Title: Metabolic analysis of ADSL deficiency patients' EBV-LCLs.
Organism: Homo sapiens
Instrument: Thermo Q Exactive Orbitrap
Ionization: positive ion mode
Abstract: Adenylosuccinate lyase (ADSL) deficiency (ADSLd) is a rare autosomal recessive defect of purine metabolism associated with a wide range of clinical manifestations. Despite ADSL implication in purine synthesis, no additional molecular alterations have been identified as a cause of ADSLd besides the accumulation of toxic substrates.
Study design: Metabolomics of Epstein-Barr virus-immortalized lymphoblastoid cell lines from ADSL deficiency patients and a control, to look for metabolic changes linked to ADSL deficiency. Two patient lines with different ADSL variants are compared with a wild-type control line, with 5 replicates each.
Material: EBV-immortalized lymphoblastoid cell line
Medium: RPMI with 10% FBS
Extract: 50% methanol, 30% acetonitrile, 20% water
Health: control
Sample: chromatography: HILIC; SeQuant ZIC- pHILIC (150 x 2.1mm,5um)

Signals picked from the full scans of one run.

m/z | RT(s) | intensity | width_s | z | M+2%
204.110 | 260 | 1.3e5 | 13 | - | -
107.060 | 260 | 1.0e5 | 10 | - | -
169.134 | 260 | 9.0e4 | 15 | - | -
223.169 | 260 | 8.8e4 | 9 | - | -
360.047 | 260 | 8.3e4 | 9 | - | -
209.092 | 262 | 1.1e5 | 20 | - | -
418.316 | 262 | 8.7e4 | 16 | - | -
162.984 | 262 | 8.1e4 | 8 | - | -
116.071 | 263 | 5.9e5 | 29 | - | -
145.050 | 263 | 3.9e5 | 16 | - | -
192.024 | 263 | 1.8e5 | 25 | - | -
118.072 | 263 | 1.8e5 | 11 | - | -
205.119 | 263 | 1.3e5 | 13 | - | -
206.040 | 263 | 9.0e4 | 11 | - | -
194.129 | 263 | 9.0e4 | 43 | - | -
139.018 | 264 | 2.9e5 | 13 | - | -
338.143 | 264 | 2.2e5 | 16 | - | -
328.160 | 264 | 1.4e5 | 15 | - | -
537.165 | 264 | 1.2e5 | 15 | - | -
120.066 | 264 | 9.2e4 | 23 | - | -
167.095 | 264 | 8.2e4 | 18 | - | -
118.082 | 265 | 3.6e5 | 11 | - | -
148.060 | 265 | 3.3e5 | 29 | - | -
118.073 | 265 | 3.1e5 | 5 | - | -
204.115 | 265 | 3.0e5 | 20 | - | -
118.096 | 265 | 1.9e5 | 14 | - | -
204.093 | 265 | 1.7e5 | 16 | - | -
85.028 | 265 | 1.0e5 | 16 | - | -
611.183 | 265 | 9.5e4 | 18 | - | -
204.113 | 267 | 3.8e5 | 20 | - | -
204.202 | 267 | 1.2e5 | 10 | - | -
205.120 | 268 | 1.5e5 | 16 | - | -
172.133 | 268 | 1.1e5 | 8 | - | -
169.134 | 268 | 8.9e4 | 6 | - | -
261.145 | 268 | 8.4e4 | 14 | - | -
118.073 | 269 | 2.5e5 | 6 | - | -
118.051 | 269 | 1.9e5 | 11 | - | -
206.046 | 269 | 7.9e4 | 9 | - | -
118.098 | 270 | 5.1e5 | 14 | - | -
184.064 | 270 | 2.0e5 | 16 | - | -
218.110 | 270 | 8.9e4 | 30 | - | -
283.175 | 270 | 8.3e4 | 16 | - | -
119.084 | 272 | 4.1e5 | 5 | - | -
142.117 | 272 | 8.7e4 | 13 | - | -
520.333 | 272 | 8.3e4 | 10 | - | -
188.201 | 273 | 4.9e5 | 28 | - | -
124.076 | 273 | 1.0e5 | 9 | - | -
196.097 | 273 | 1.0e5 | 24 | - | -
118.090 | 274 | 8.7e5 | 16 | - | -
81.045 | 274 | 8.0e5 | 24 | - | -
118.092 | 274 | 4.7e5 | 16 | - | -
118.121 | 274 | 3.5e5 | 21 | - | -
118.077 | 274 | 2.1e5 | 9 | - | -
546.487 | 274 | 1.0e5 | 20 | - | -
201.160 | 274 | 9.7e4 | 14 | - | -
140.068 | 275 | 8.1e5 | 15 | - | -
251.124 | 275 | 1.8e5 | 32 | - | -
129.066 | 275 | 1.6e5 | 52 | - | -
343.189 | 275 | 1.4e5 | 20 | - | -
322.022 | 275 | 1.2e5 | 21 | - | -
180.159 | 275 | 1.0e5 | 10 | - | -
216.058 | 277 | 3.6e5 | 35 | - | -
288.192 | 277 | 1.5e5 | 16 | - | -
176.139 | 277 | 1.5e5 | 13 | - | -
141.113 | 278 | 9.1e5 | 30 | - | -
139.050 | 278 | 4.5e5 | 9 | - | -
213.123 | 278 | 4.4e5 | 98 | - | -
132.107 | 278 | 4.2e5 | 14 | - | -
102.128 | 278 | 3.0e5 | 244 | - | -
445.165 | 278 | 2.8e5 | 71 | - | -
134.106 | 278 | 2.6e5 | 16 | - | -
120.102 | 278 | 2.2e5 | 14 | - | -
282.030 | 278 | 1.9e5 | 16 | - | -
251.175 | 278 | 1.1e5 | 14 | - | -
115.075 | 278 | 1.1e5 | 13 | - | -
462.096 | 278 | 9.6e4 | 18 | - | -
179.107 | 278 | 9.4e4 | 23 | - | -
329.142 | 278 | 9.1e4 | 9 | - | -
280.154 | 278 | 8.6e4 | 8 | - | -
269.088 | 279 | 6.7e5 | 18 | - | -
132.097 | 279 | 4.2e5 | 9 | - | -
166.107 | 279 | 3.3e5 | 19 | - | -
133.099 | 279 | 2.3e5 | 18 | - | -
132.087 | 279 | 2.1e5 | 13 | - | -
514.312 | 279 | 2.1e5 | 10 | - | -
132.060 | 279 | 1.5e5 | 11 | - | -
102.068 | 279 | 1.2e5 | 80 | - | -
110.060 | 279 | 1.2e5 | 18 | - | -
786.597 | 279 | 9.8e4 | 8 | - | -
370.234 | 280 | 4.6e5 | 16 | - | -
176.066 | 280 | 3.0e5 | 15 | - | -
460.100 | 280 | 2.6e5 | 19 | - | -
188.128 | 280 | 1.5e5 | 24 | - | -
132.109 | 280 | 1.3e5 | 20 | - | -
366.012 | 280 | 8.0e4 | 8 | - | -
132.143 | 282 | 1.6e5 | 14 | - | -
134.109 | 282 | 1.5e5 | 19 | - | -
225.123 | 282 | 1.3e5 | 10 | - | -
132.062 | 282 | 1.1e5 | 16 | - | -
114.055 | 282 | 1.1e5 | 10 | - | -
142.117 | 282 | 9.1e4 | 72 | - | -
307.044 | 283 | 4.1e5 | 15 | - | -
118.100 | 283 | 3.9e5 | 11 | - | -
458.103 | 283 | 2.6e5 | 23 | - | -
164.092 | 283 | 1.5e5 | 25 | - | -
132.097 | 284 | 3.1e5 | 14 | - | -
216.123 | 284 | 1.2e5 | 92 | - | -
780.633 | 284 | 1.2e5 | 39 | - | -
409.371 | 284 | 8.0e4 | 15 | - | -
139.050 | 286 | 8.2e5 | 8 | - | -
332.096 | 286 | 3.2e5 | 18 | - | -
132.118 | 286 | 2.6e5 | 13 | - | -
365.207 | 286 | 8.5e4 | 19 | - | -
371.237 | 286 | 8.1e4 | 18 | - | -
212.109 | 287 | 8.8e4 | 49 | - | -
124.059 | 287 | 8.7e4 | 58 | - | -
212.084 | 288 | 2.0e5 | 30 | - | -
98.071 | 288 | 8.3e4 | 9 | - | -
315.158 | 289 | 2.2e5 | 101 | - | -
186.124 | 289 | 1.4e5 | 94 | - | -
226.068 | 289 | 1.3e5 | 80 | - | -
314.180 | 289 | 9.3e4 | 14 | - | -
170.129 | 289 | 9.1e4 | 6 | - | -
130.065 | 289 | 8.9e4 | 13 | - | -
258.108 | 289 | 8.5e4 | 23 | - | -
183.113 | 289 | 8.1e4 | 44 | - | -
248.149 | 291 | 3.7e5 | 22 | - | -
194.022 | 291 | 1.1e5 | 16 | - | -
117.091 | 291 | 1.0e5 | 42 | - | -
200.128 | 291 | 9.5e4 | 63 | - | -
139.018 | 292 | 3.5e5 | 106 | - | -
148.043 | 292 | 2.5e5 | 11 | - | -
151.058 | 292 | 9.2e4 | 15 | - | -
175.071 | 292 | 8.0e4 | 8 | - | -
186.222 | 293 | 9.0e4 | 72 | - | -
146.027 | 293 | 8.7e4 | 29 | - | -
331.249 | 293 | 8.1e4 | 34 | - | -
102.055 | 294 | 2.5e5 | 20 | - | -
205.082 | 294 | 2.4e5 | 29 | - | -
234.015 | 294 | 1.8e5 | 19 | - | -
104.053 | 296 | 5.7e5 | 18 | - | -
223.169 | 296 | 1.2e5 | 56 | - | -
150.052 | 296 | 1.1e5 | 15 | - | -
228.084 | 296 | 1.1e5 | 95 | - | -
171.104 | 296 | 7.9e4 | 24 | - | -
157.061 | 297 | 1.1e5 | 32 | - | -
228.098 | 297 | 1.0e5 | 20 | - | -
337.177 | 297 | 9.1e4 | 80 | - | -
155.054 | 298 | 6.8e5 | 14 | - | -
215.023 | 298 | 8.6e4 | 35 | - | -
150.066 | 298 | 8.6e4 | 9 | - | -
117.139 | 299 | 9.1e5 | 10 | - | -
203.139 | 299 | 3.5e5 | 24 | - | -
98.984 | 299 | 2.6e5 | 27 | - | -
119.016 | 299 | 9.4e4 | 18 | - | -
280.165 | 302 | 1.3e5 | 66 | - | -
235.154 | 302 | 1.0e5 | 92 | - | -
127.123 | 303 | 9.2e4 | 18 | - | -
212.033 | 303 | 8.9e4 | 51 | - | -
223.096 | 303 | 8.4e4 | 27 | - | -
273.134 | 305 | 9.8e4 | 62 | - | -
223.129 | 306 | 3.2e5 | 15 | - | -
204.087 | 307 | 2.4e5 | 78 | - | -
244.079 | 307 | 2.3e5 | 72 | - | -
130.065 | 307 | 9.4e4 | 49 | - | -
330.008 | 308 | 4.3e5 | 293 | - | -
111.067 | 308 | 3.1e5 | 229 | - | -
229.141 | 308 | 1.8e5 | 33 | - | -
358.050 | 308 | 1.3e5 | 47 | - | -
309.204 | 308 | 1.1e5 | 15 | - | -
215.103 | 308 | 8.5e4 | 49 | - | -
194.048 | 308 | 8.3e4 | 35 | - | -
224.186 | 308 | 8.2e4 | 70 | - | -
360.047 | 310 | 1.1e5 | 71 | - | -
171.120 | 310 | 9.5e4 | 29 | - | -
101.107 | 311 | 1.3e5 | 92 | - | -
194.102 | 311 | 1.1e5 | 20 | - | -
110.071 | 311 | 9.2e4 | 49 | - | -
273.167 | 313 | 3.7e5 | 22 | - | -
215.125 | 313 | 3.6e5 | 22 | - | -
112.076 | 313 | 1.3e5 | 44 | - | -
222.097 | 313 | 1.0e5 | 25 | - | -
123.040 | 313 | 8.6e4 | 63 | - | -
269.111 | 313 | 8.0e4 | 34 | - | -
144.085 | 315 | 4.0e5 | 241 | - | -
182.048 | 315 | 1.4e5 | 20 | - | -
192.087 | 315 | 9.2e4 | 27 | - | -
199.105 | 316 | 1.9e5 | 15 | - | -
105.954 | 316 | 1.1e5 | 24 | - | -
188.958 | 316 | 8.6e4 | 28 | - | -
296.918 | 316 | 8.2e4 | 60 | - | -
170.118 | 317 | 3.1e5 | 30 | - | -
159.092 | 317 | 2.6e5 | 15 | - | -
240.095 | 317 | 1.5e5 | 25 | - | -
218.114 | 317 | 1.4e5 | 22 | - | -
133.134 | 320 | 8.8e5 | 15 | 1 | -
168.946 | 320 | 3.6e5 | 71 | - | -
229.155 | 320 | 2.4e5 | 30 | - | -
111.044 | 320 | 1.1e5 | 55 | - | -
149.071 | 320 | 8.5e4 | 49 | - | -
610.183 | 321 | 1.5e5 | 107 | - | -
187.999 | 321 | 1.0e5 | 58 | - | -
239.089 | 321 | 9.4e4 | 61 | - | -
155.082 | 321 | 8.8e4 | 55 | - | -
211.144 | 321 | 8.3e4 | 65 | - | -
162.113 | 322 | 2.0e5 | 25 | - | -
212.085 | 324 | 1.6e5 | 49 | - | -
190.957 | 324 | 8.6e4 | 46 | - | -
188.027 | 324 | 8.0e4 | 49 | - | -
144.927 | 326 | 1.7e5 | 82 | - | -
141.114 | 327 | 9.4e5 | 67 | - | -
205.118 | 327 | 3.7e5 | 27 | - | -
231.143 | 327 | 1.1e5 | 80 | - | -
103.087 | 327 | 1.1e5 | 54 | - | -
222.112 | 327 | 8.2e4 | 38 | - | -
234.918 | 329 | 3.2e5 | 66 | - | -
266.075 | 329 | 2.7e5 | 19 | - | -
430.071 | 329 | 8.9e4 | 71 | - | -
155.107 | 329 | 7.9e4 | 46 | - | -
140.071 | 330 | 8.0e4 | 14 | - | -
112.051 | 331 | 4.5e5 | 18 | - | -
256.059 | 331 | 1.4e5 | 66 | - | -
318.900 | 331 | 9.3e4 | 46 | - | -
127.050 | 332 | 5.1e5 | 33 | - | -
244.093 | 332 | 4.3e5 | 18 | - | -
274.910 | 332 | 1.4e5 | 48 | - | -
155.118 | 332 | 8.2e4 | 61 | - | -
220.182 | 334 | 9.4e4 | 85 | - | -
173.081 | 334 | 8.4e4 | 34 | - | -
204.134 | 335 | 1.1e5 | 32 | - | -
284.134 | 335 | 1.0e5 | 30 | - | -
98.984 | 336 | 2.4e5 | 24 | - | -
262.144 | 336 | 7.9e4 | 60 | - | -
296.051 | 340 | 1.2e5 | 76 | - | -
101.075 | 340 | 7.9e4 | 10 | - | -
109.076 | 343 | 1.0e5 | 68 | - | -
173.092 | 344 | 4.7e5 | 42 | - | -
332.005 | 344 | 1.4e5 | 72 | - | -
200.201 | 344 | 9.9e4 | 68 | - | -
178.107 | 344 | 9.1e4 | 27 | - | -
127.140 | 345 | 7.2e5 | 5 | - | -
98.984 | 345 | 2.6e5 | 9 | - | -
174.039 | 349 | 3.1e5 | 18 | - | -
152.057 | 349 | 2.1e5 | 18 | - | -
344.035 | 349 | 1.8e5 | 81 | - | -
245.150 | 349 | 1.1e5 | 87 | - | -
174.992 | 349 | 1.1e5 | 22 | - | -
199.108 | 349 | 9.3e4 | 56 | - | -
444.087 | 351 | 8.0e4 | 19 | - | -
126.120 | 353 | 1.3e5 | 19 | - | -
210.113 | 353 | 8.6e4 | 35 | - | -
89.079 | 353 | 8.5e4 | 73 | - | -
120.091 | 353 | 8.1e4 | 34 | - | -
72.081 | 354 | 8.8e5 | 11 | - | -
203.139 | 354 | 3.8e5 | 33 | - | -
134.118 | 354 | 3.0e5 | 34 | - | -
134.081 | 354 | 1.5e5 | 19 | - | -
139.050 | 354 | 1.4e5 | 21 | - | -
188.054 | 354 | 1.2e5 | 18 | - | -
366.284 | 354 | 1.0e5 | 13 | - | -
316.057 | 354 | 9.8e4 | 10 | - | -
283.175 | 354 | 9.1e4 | 28 | - | -
130.123 | 354 | 8.0e4 | 20 | - | -
202.043 | 355 | 1.3e5 | 9 | - | -
166.072 | 355 | 1.2e5 | 14 | - | -
158.118 | 355 | 1.2e5 | 80 | - | -
264.159 | 355 | 1.1e5 | 11 | - | -
401.247 | 355 | 1.1e5 | 83 | - | -
109.101 | 355 | 9.4e4 | 18 | - | -
195.088 | 356 | 3.9e5 | 36 | - | -
212.085 | 356 | 2.7e5 | 35 | - | -
212.087 | 356 | 2.3e5 | 25 | - | -
356.218 | 356 | 1.8e5 | 20 | - | -
215.101 | 356 | 1.7e5 | 15 | - | -
367.143 | 356 | 1.6e5 | 23 | - | -
212.127 | 356 | 1.5e5 | 15 | - | -
198.112 | 356 | 1.5e5 | 99 | - | -
220.106 | 356 | 1.4e5 | 25 | - | -
261.144 | 356 | 1.1e5 | 20 | - | -
119.083 | 356 | 8.4e4 | 18 | - | -
212.066 | 356 | 8.2e4 | 8 | - | -
126.151 | 358 | 3.9e5 | 6 | - | -
383.217 | 358 | 2.3e5 | 16 | - | -
126.144 | 358 | 2.2e5 | 20 | - | -
98.984 | 358 | 2.2e5 | 14 | - | -
306.181 | 358 | 1.4e5 | 28 | - | -
381.188 | 358 | 1.2e5 | 11 | - | -
288.253 | 358 | 1.0e5 | 21 | - | -
320.243 | 358 | 1.0e5 | 76 | - | -
118.099 | 358 | 9.1e4 | 6 | - | -
483.408 | 358 | 8.5e4 | 27 | - | -
166.107 | 358 | 8.3e4 | 15 | - | -
243.134 | 358 | 8.3e4 | 25 | - | -
162.050 | 358 | 8.2e4 | 15 | - | -
126.130 | 359 | 2.2e5 | 16 | - | -
337.224 | 359 | 1.8e5 | 19 | - | -
95.024 | 359 | 1.8e5 | 106 | - | -
257.074 | 359 | 1.2e5 | 15 | - | -
229.118 | 359 | 1.1e5 | 21 | - | -
140.068 | 359 | 1.0e5 | 23 | - | -
454.134 | 360 | 3.2e5 | 24 | - | -
214.099 | 360 | 2.9e5 | 34 | - | -
508.347 | 360 | 2.7e5 | 21 | - | -
212.106 | 360 | 2.7e5 | 34 | - | -
276.065 | 360 | 1.7e5 | 20 | - | -
317.211 | 360 | 1.6e5 | 11 | - | -
228.269 | 360 | 1.5e5 | 10 | - | -
215.094 | 360 | 1.4e5 | 24 | - | -
118.091 | 360 | 1.2e5 | 19 | - | -
412.350 | 360 | 9.7e4 | 8 | - | -
333.189 | 360 | 8.8e4 | 14 | - | -
425.366 | 360 | 8.4e4 | 14 | - | -
130.086 | 361 | 5.3e5 | 43 | - | -
170.100 | 361 | 4.3e5 | 20 | - | -
210.093 | 361 | 4.1e5 | 21 | - | -
127.134 | 361 | 4.0e5 | 23 | - | -
159.113 | 361 | 3.2e5 | 23 | - | -
191.111 | 361 | 2.6e5 | 104 | - | -
79.125 | 361 | 2.4e5 | 21 | - | -
176.092 | 361 | 1.6e5 | 48 | - | -
212.109 | 361 | 1.1e5 | 20 | - | -
232.118 | 361 | 1.1e5 | 30 | - | -
395.356 | 361 | 1.1e5 | 71 | - | -
166.157 | 361 | 1.0e5 | 5 | - | -
208.119 | 361 | 9.2e4 | 14 | - | -
128.141 | 363 | 7.5e5 | 19 | - | -
154.134 | 363 | 1.1e5 | 18 | - | -
438.305 | 363 | 1.1e5 | 11 | - | -
211.133 | 363 | 8.1e4 | 13 | - | -
117.074 | 364 | 8.2e5 | 5 | - | -
126.132 | 364 | 7.4e5 | 16 | - | -
103.125 | 364 | 3.7e5 | 20 | - | -
452.137 | 364 | 3.3e5 | 24 | - | -
131.082 | 364 | 9.2e4 | 15 | - | -
786.599 | 364 | 7.9e4 | 15 | - | -
126.150 | 365 | 3.0e5 | 14 | - | -
365.272 | 365 | 2.7e5 | 15 | - | -
212.081 | 365 | 1.1e5 | 18 | - | -
394.189 | 365 | 1.0e5 | 16 | - | -
244.129 | 365 | 1.0e5 | 15 | - | -
314.179 | 365 | 9.8e4 | 14 | - | -
456.131 | 365 | 9.8e4 | 19 | - | -
199.127 | 365 | 9.7e4 | 14 | - | -
509.350 | 365 | 8.5e4 | 18 | - | -
410.182 | 365 | 8.3e4 | 11 | - | -
236.113 | 365 | 8.1e4 | 13 | - | -
126.123 | 367 | 5.1e5 | 5 | - | -
224.128 | 367 | 2.6e5 | 25 | - | -
126.152 | 367 | 2.6e5 | 5 | - | -
196.080 | 367 | 2.2e5 | 29 | - | -
212.064 | 367 | 1.2e5 | 8 | - | -
247.129 | 367 | 9.9e4 | 10 | - | -
180.045 | 368 | 1.6e5 | 97 | - | -
273.134 | 368 | 1.0e5 | 13 | - | -
268.154 | 368 | 1.0e5 | 16 | - | -
200.027 | 368 | 8.8e4 | 5 | - | -
760.584 | 369 | 1.4e5 | 21 | - | -
98.984 | 370 | 2.9e5 | 10 | - | -
158.081 | 370 | 2.4e5 | 104 | - | -
228.059 | 370 | 1.3e5 | 6 | - | -
97.991 | 370 | 1.2e5 | 14 | - | -
172.110 | 370 | 1.1e5 | 14 | - | -
190.127 | 370 | 9.9e4 | 13 | - | -
105.042 | 372 | 3.1e5 | 91 | - | -
179.128 | 372 | 9.9e4 | 13 | - | -
126.121 | 373 | 1.9e5 | 8 | - | -
302.147 | 373 | 1.0e5 | 6 | - | -
194.102 | 374 | 3.8e5 | 30 | - | -
212.086 | 374 | 1.9e5 | 9 | - | -
219.019 | 374 | 1.0e5 | 13 | - | -
512.416 | 375 | 1.2e5 | 14 | - | -
275.258 | 375 | 1.0e5 | 14 | - | -
298.097 | 375 | 9.5e4 | 39 | - | -
221.138 | 375 | 8.6e4 | 13 | - | -
98.984 | 377 | 2.0e5 | 11 | - | -
185.165 | 378 | 2.9e5 | 16 | - | -
160.097 | 379 | 3.1e5 | 64 | - | -
107.070 | 379 | 1.4e5 | 21 | - | -
355.206 | 380 | 1.7e5 | 5 | - | -
255.967 | 382 | 1.4e5 | 6 | - | -
116.092 | 383 | 5.1e5 | 5 | - | -
86.096 | 383 | 3.4e5 | 15 | - | -
292.035 | 383 | 3.0e5 | 15 | - | -
526.431 | 383 | 2.1e5 | 15 | - | -
273.167 | 384 | 2.9e5 | 18 | - | -
152.047 | 384 | 2.3e5 | 14 | - | -
94.065 | 384 | 2.1e5 | 20 | - | -
222.170 | 384 | 2.0e5 | 24 | - | -
157.094 | 384 | 1.2e5 | 26 | - | -
107.061 | 384 | 1.0e5 | 13 | - | -
80.948 | 385 | 3.3e5 | 40 | - | -
215.125 | 385 | 3.1e5 | 10 | - | -
125.107 | 385 | 2.7e5 | 11 | - | -
446.065 | 385 | 2.5e5 | 15 | - | -
304.299 | 385 | 2.5e5 | 5 | - | -
275.097 | 385 | 2.4e5 | 9 | - | -
118.071 | 385 | 1.4e5 | 11 | - | -
158.097 | 385 | 1.1e5 | 9 | - | -
157.101 | 385 | 1.1e5 | 21 | - | -
91.980 | 385 | 8.3e4 | 31 | - | -
